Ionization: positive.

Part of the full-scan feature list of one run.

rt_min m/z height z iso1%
17.09 437.373 1.4e2 - -
17.09 424.358 1.3e2 - -
17.09 662.635 1.3e2 - -
17.09 670.568 1.3e2 - -
17.09 450.391 1.1e2 - -
17.09 616.469 1.1e2 - -
17.09 312.321 1.1e2 - -
17.09 544.464 1.1e2 - -
17.09 525.418 9.8e1 - -
17.09 457.345 9.5e1 - -
17.09 474.380 8.9e1 - -
17.09 514.423 7.9e1 - -
17.09 446.338 7.3e1 - -
17.09 747.568 6.8e1 - -
17.09 920.713 6.6e1 1 92
17.09 790.582 6.5e1 - -
17.09 660.488 6.3e1 - -
17.10 393.312 1.4e2 - -
17.10 523.469 1.4e2 - -
17.10 626.544 1.3e2 - -
17.10 630.584 1.3e2 - -
17.10 466.403 1.2e2 - -
17.10 435.361 1.2e2 - -
17.10 588.536 1.1e2 - -
17.10 609.606 1.0e2 - -
17.10 407.328 9.8e1 - -
17.10 644.496 9.1e1 - -
17.10 380.322 8.9e1 - -
17.10 526.521 8.4e1 - -
17.10 742.619 7.8e1 - -
17.10 509.368 7.7e1 - -
17.10 717.562 5.9e1 - -
17.10 661.630 5.5e1 - -
17.10 625.637 5.0e1 - -
17.11 452.389 1.3e2 - -
17.11 478.412 1.1e2 - -
17.11 581.571 9.8e1 - -
17.11 411.350 9.1e1 - -
17.11 379.298 1.4e2 - -
17.11 559.460 1.4e2 - -
17.11 560.493 1.3e2 - -
17.11 417.302 1.0e2 - -
17.11 664.654 1.0e2 - -
17.11 668.577 9.5e1 - -
17.11 354.285 6.4e1 - -
17.11 369.312 6.0e1 - -
17.11 920.728 5.7e1 - -
17.11 674.497 5.6e1 - -
17.12 670.580 1.3e2 - -
17.12 697.583 8.9e1 - -
17.12 412.365 5.8e1 - -
17.13 541.444 1.2e2 - -
17.13 596.507 1.1e2 - -
17.13 516.424 1.0e2 - -
17.13 450.386 1.0e2 - -
17.13 471.366 9.2e1 - -
17.13 713.588 7.1e1 - -
17.13 470.447 5.9e1 - -
17.13 368.302 5.4e1 - -
17.13 430.312 4.0e1 - -
17.14 515.417 1.4e2 - -
17.14 629.523 1.3e2 - -
17.14 568.570 1.3e2 - -
17.14 577.526 1.2e2 - -
17.14 657.549 1.2e2 - -
17.14 712.612 9.4e1 - -
17.14 630.481 9.1e1 - -
17.14 695.594 7.8e1 - -
17.14 436.374 7.6e1 - -
17.14 533.359 6.9e1 - -
17.14 694.693 6.4e1 - -
17.14 828.653 4.0e1 - -
17.14 195.119 3.3e1 - -
17.15 532.461 1.3e2 - -
17.15 415.296 1.3e2 - -
17.15 594.489 1.2e2 - -
17.15 544.452 1.0e2 - -
17.15 540.540 1.0e2 - -
17.15 621.605 9.7e1 - -
17.15 526.530 9.0e1 - -
17.15 533.369 8.2e1 - -
17.15 448.371 8.1e1 - -
17.15 146.980 5.8e1 - -
17.15 688.505 5.6e1 - -
17.15 349.285 5.0e1 - -
17.15 103.955 3.2e1 - -
17.16 627.520 1.3e2 - -
17.16 495.446 1.2e2 - -
17.16 464.396 1.1e2 - -
17.16 466.411 1.1e2 - -
17.16 490.416 1.0e2 - -
17.16 217.104 6.8e1 - -
17.16 709.601 5.5e1 - -
17.16 702.683 5.3e1 - -
17.16 444.328 5.2e1 - -
17.16 675.512 5.1e1 - -
17.16 718.724 4.6e1 - -
17.17 660.621 1.2e2 - -
17.17 655.542 1.1e2 - -
17.17 405.315 1.0e2 - -
17.17 696.595 1.0e2 - -
17.17 647.592 1.0e2 - -
17.17 511.389 8.8e1 - -
17.17 638.525 8.2e1 - -
17.17 711.606 6.1e1 - -
17.17 426.383 5.7e1 - -
17.17 402.286 5.6e1 - -
17.17 354.280 5.5e1 - -
17.17 413.262 5.4e1 - -
17.17 406.322 5.3e1 - -
17.17 832.246 5.0e1 - -
17.17 149.022 3.9e1 - -
17.17 480.423 1.4e2 - -
17.17 702.533 1.4e2 - -
17.17 366.315 1.2e2 - -
17.17 523.483 1.2e2 - -
17.17 651.528 1.1e2 - -
17.17 688.647 1.1e2 - -
17.17 533.469 1.1e2 - -
17.17 407.329 9.8e1 - -
17.17 380.317 9.7e1 - -
17.17 408.347 8.9e1 - -
17.17 704.526 6.2e1 - -
17.17 789.609 5.0e1 - -
17.17 291.247 4.7e1 - -
17.17 718.556 4.7e1 - -
17.17 359.237 4.4e1 - -
17.17 442.414 3.8e1 - -
17.17 876.671 3.4e1 - -
17.18 640.543 1.2e2 - -
17.18 599.488 1.2e2 - -
17.18 558.464 1.1e2 - -
17.18 678.659 1.0e2 - -
17.18 584.464 9.8e1 - -
17.18 381.318 9.0e1 - -
17.18 790.596 5.5e1 - -
17.18 663.645 5.2e1 - -
17.18 456.426 4.9e1 - -
17.19 531.445 1.3e2 - -
17.19 624.624 1.3e2 - -
17.19 581.561 1.1e2 - -
17.19 568.476 1.1e2 - -
17.19 652.657 8.5e1 - -
17.19 460.360 8.4e1 - -
17.19 457.337 7.1e1 - -
17.19 715.590 6.1e1 - -
17.20 646.604 1.4e2 - -
17.20 662.629 1.2e2 - -
17.20 530.440 1.2e2 - -
17.20 504.430 1.2e2 - -
17.20 545.460 1.1e2 - -
17.20 381.313 9.5e1 - -
17.20 664.669 9.0e1 - -
17.20 383.325 7.4e1 - -
17.20 688.657 7.3e1 - -
17.20 746.552 7.3e1 - -
17.20 661.495 7.2e1 - -
17.20 368.295 5.6e1 - -
17.20 761.567 4.6e1 - -
17.20 359.233 4.5e1 - -
17.20 195.122 3.3e1 - -
17.21 546.475 1.4e2 - -
17.21 452.394 1.3e2 - -
17.21 335.274 1.2e2 - -
17.21 443.327 1.2e2 - -
17.21 671.565 9.9e1 - -
17.21 395.332 8.6e1 - -
17.21 704.686 7.1e1 - -
17.21 727.606 7.1e1 - -
17.21 427.385 6.1e1 - -
17.21 382.323 5.3e1 - -
17.21 444.339 5.0e1 - -
17.21 322.291 4.9e1 - -
17.21 355.281 4.8e1 - -
17.22 595.586 1.0e2 - -
17.22 488.387 9.5e1 - -
17.22 683.569 9.2e1 - -
17.22 625.506 8.7e1 - -
17.22 553.441 8.0e1 - -
17.22 582.477 7.9e1 - -
17.22 514.414 7.3e1 - -
17.22 611.622 5.4e1 - -
17.22 541.540 4.8e1 - -
17.22 629.522 1.3e2 - -
17.22 690.659 1.1e2 - -
17.22 647.611 9.6e1 - -
17.22 514.426 9.1e1 - -
17.22 497.382 9.1e1 - -
17.22 526.523 8.6e1 - -
17.22 385.299 6.5e1 - -
17.22 803.595 4.1e1 - -
17.23 641.539 1.2e2 - -
17.23 569.470 1.2e2 - -
17.23 610.518 9.5e1 - -
17.23 686.643 8.0e1 - -
17.23 431.329 6.9e1 - -
17.23 755.617 6.4e1 - -
17.23 392.299 5.6e1 - -
17.23 426.372 4.8e1 - -
17.23 418.317 3.9e1 - -
17.24 616.559 1.2e2 - -
17.24 597.488 9.9e1 - -
17.24 433.338 6.9e1 - -
17.24 661.627 6.5e1 - -
17.24 790.582 6.1e1 - -
17.24 612.184 4.7e1 - -
17.25 423.348 1.4e2 - -
17.25 659.519 9.8e1 - -
17.25 476.397 9.0e1 - -
17.25 420.326 7.2e1 - -
17.25 460.355 6.8e1 - -
17.25 730.675 6.3e1 - -
17.25 182.188 3.6e1 - -
17.26 669.569 9.6e1 - -
17.26 313.231 7.8e1 - -
17.26 692.674 7.5e1 - -
17.26 371.276 7.2e1 - -
17.26 677.655 5.3e1 - -
17.26 427.295 4.9e1 - -
17.26 215.123 4.5e1 - -
17.27 662.635 1.4e2 - -
17.27 596.602 1.3e2 - -
17.27 555.450 1.2e2 - -
17.27 698.598 1.2e2 - -
17.27 492.431 1.1e2 - -
17.27 685.583 8.6e1 - -
17.27 367.306 6.1e1 - -
17.27 786.633 5.0e1 - -
17.27 377.308 4.9e1 - -
17.27 718.709 4.7e1 - -
17.28 534.483 1.4e2 - -
17.28 568.469 1.1e2 - -
17.28 701.571 8.7e1 - -
17.28 740.646 7.7e1 - -
17.28 666.678 7.4e1 - -
17.28 431.324 6.8e1 - -
17.28 612.175 4.3e1 - -
17.28 453.398 1.4e2 - -
17.28 499.392 1.4e2 - -
17.28 583.476 1.2e2 - -
17.28 681.575 1.1e2 - -
17.28 540.435 1.0e2 - -
17.28 512.499 1.0e2 - -
17.28 558.478 1.0e2 - -
17.28 489.325 8.1e1 - -
17.28 500.397 7.5e1 - -
17.28 422.352 7.1e1 - -
17.28 409.348 7.0e1 - -
17.28 383.323 6.5e1 - -
17.28 621.413 4.6e1 - -
17.29 510.480 1.3e2 - -
17.29 403.293 8.9e1 - -
17.29 488.393 8.4e1 - -
17.29 717.562 7.2e1 - -
17.29 336.286 5.6e1 - -
17.29 694.699 5.1e1 - -
17.29 704.542 5.0e1 - -
17.29 426.382 4.9e1 - -
17.29 413.278 4.7e1 - -
17.30 684.584 1.3e2 - -
17.30 577.518 1.3e2 - -
17.30 639.532 1.0e2 - -
17.30 660.630 9.9e1 - -
17.30 672.620 8.6e1 - -
17.30 472.365 6.0e1 - -
17.30 790.602 5.9e1 - -
17.30 611.610 5.8e1 - -
17.30 788.607 5.3e1 - -
17.30 430.316 5.0e1 - -
17.30 583.597 4.8e1 - -
17.30 327.246 3.4e1 - -
17.31 495.440 1.3e2 - -
17.31 423.348 1.1e2 - -
17.31 728.605 9.8e1 - -
17.31 703.549 9.7e1 - -
17.31 469.433 8.5e1 - -
17.31 511.388 8.4e1 - -
17.31 661.628 6.8e1 - -
17.31 354.280 5.3e1 - -
17.31 739.595 4.6e1 - -
17.31 432.331 3.5e1 - -
17.32 655.543 1.1e2 - -
17.32 623.503 1.0e2 - -
17.32 509.463 1.0e2 - -
17.32 471.357 9.3e1 - -
17.32 638.516 7.8e1 - -
17.32 652.658 7.2e1 - -
17.32 747.551 6.9e1 - -
17.32 498.495 5.8e1 - -
17.32 754.643 5.7e1 - -
17.32 359.236 4.1e1 - -
17.33 605.547 1.3e2 - -
17.33 551.509 1.2e2 - -
17.33 643.544 1.1e2 - -
17.33 691.672 5.0e1 - -
17.33 599.506 1.1e2 - -
17.33 657.547 1.1e2 - -
17.33 537.498 9.5e1 - -
17.33 399.310 7.9e1 - -
17.33 422.358 6.7e1 - -
17.33 368.299 4.7e1 - -
17.34 520.463 1.4e2 - -
17.34 631.530 1.4e2 - -
17.34 464.396 1.1e2 - -
17.34 701.596 1.1e2 - -
17.34 596.482 7.9e1 - -
17.34 536.157 6.2e1 - -
17.34 458.343 4.9e1 - -
17.35 668.558 7.5e1 - -
17.35 448.368 6.3e1 - -
17.35 702.681 5.1e1 - -
17.36 559.466 1.3e2 - -
17.36 535.474 1.3e2 - -
17.36 506.443 1.2e2 - -
17.36 533.467 1.1e2 - -
17.36 567.554 8.0e1 - -
17.36 486.388 7.6e1 - -
17.36 711.592 6.8e1 - -
17.36 383.330 6.6e1 - -
17.36 409.351 6.6e1 - -
17.36 691.519 5.8e1 - -
17.36 768.663 5.5e1 - -
17.36 291.249 4.8e1 - -
17.36 331.201 3.6e1 - -
17.36 844.657 3.4e1 - -
17.37 699.580 1.3e2 - -
17.37 684.595 1.2e2 - -
17.37 616.471 1.1e2 - -
17.37 450.380 9.1e1 - -
17.37 644.498 9.0e1 - -
17.37 685.426 7.6e1 - -
17.37 744.584 7.4e1 - -
17.37 500.405 6.4e1 - -
17.37 767.506 4.7e1 - -
17.38 518.439 1.4e2 - -
17.38 525.496 9.1e1 - -
17.38 526.530 7.3e1 - -
17.38 740.632 6.1e1 - -
17.38 650.517 5.5e1 - -
17.39 407.324 1.2e2 - -
17.39 584.481 1.2e2 - -
17.39 429.309 1.1e2 - -
17.39 417.310 1.1e2 - -
17.39 540.536 9.9e1 - -
17.39 611.502 9.8e1 - -
17.39 680.473 9.1e1 - -
17.39 647.598 8.6e1 - -
17.39 512.499 8.1e1 - -
17.39 660.489 6.4e1 - -
17.39 611.623 5.7e1 - -
17.39 547.361 5.1e1 - -
17.39 555.558 4.5e1 - -
17.39 349.283 4.3e1 - -
17.39 558.467 1.3e2 - -
17.39 504.423 1.3e2 - -
17.39 619.572 1.2e2 - -
17.39 599.492 1.1e2 - -
17.39 638.639 9.5e1 - -
17.39 411.345 7.9e1 - -
17.39 612.167 7.1e1 - -
17.39 948.709 7.0e1 - -
17.39 661.637 6.0e1 - -
17.39 920.722 3.8e1 - -
17.40 405.311 1.2e2 - -
17.40 380.319 8.4e1 - -
17.40 533.370 7.8e1 - -
17.40 619.442 6.0e1 - -
17.40 354.278 5.2e1 - -
17.40 322.287 4.8e1 - -
17.41 631.539 1.3e2 - -
17.41 597.496 1.2e2 - -
17.41 561.486 1.1e2 - -
17.41 397.334 9.0e1 - -
17.41 436.376 7.2e1 - -
17.41 702.667 6.5e1 - -
17.41 609.498 6.5e1 - -
17.41 556.576 3.6e1 - -
17.41 358.259 3.5e1 - -
17.42 556.451 1.4e2 - -
17.42 602.541 1.4e2 - -
17.42 438.378 1.2e2 - -
17.42 532.468 1.1e2 - -
17.42 664.659 9.9e1 - -
17.42 726.613 9.1e1 - -
17.42 653.531 8.3e1 - -
17.42 761.212 6.3e1 - -
17.42 733.581 4.9e1 - -
17.43 466.407 1.1e2 - -
17.43 904.685 1.1e2 1 69
17.43 905.683 8.0e1 - -
17.43 678.676 7.8e1 - -
17.43 474.380 7.7e1 - -
17.43 486.378 6.9e1 - -
17.43 663.629 6.7e1 - -
17.43 874.686 4.6e1 - -
17.43 665.670 4.5e1 - -
17.44 509.453 1.3e2 - -
17.44 366.318 1.1e2 - -
17.44 476.399 9.3e1 - -
17.44 500.408 6.4e1 - -
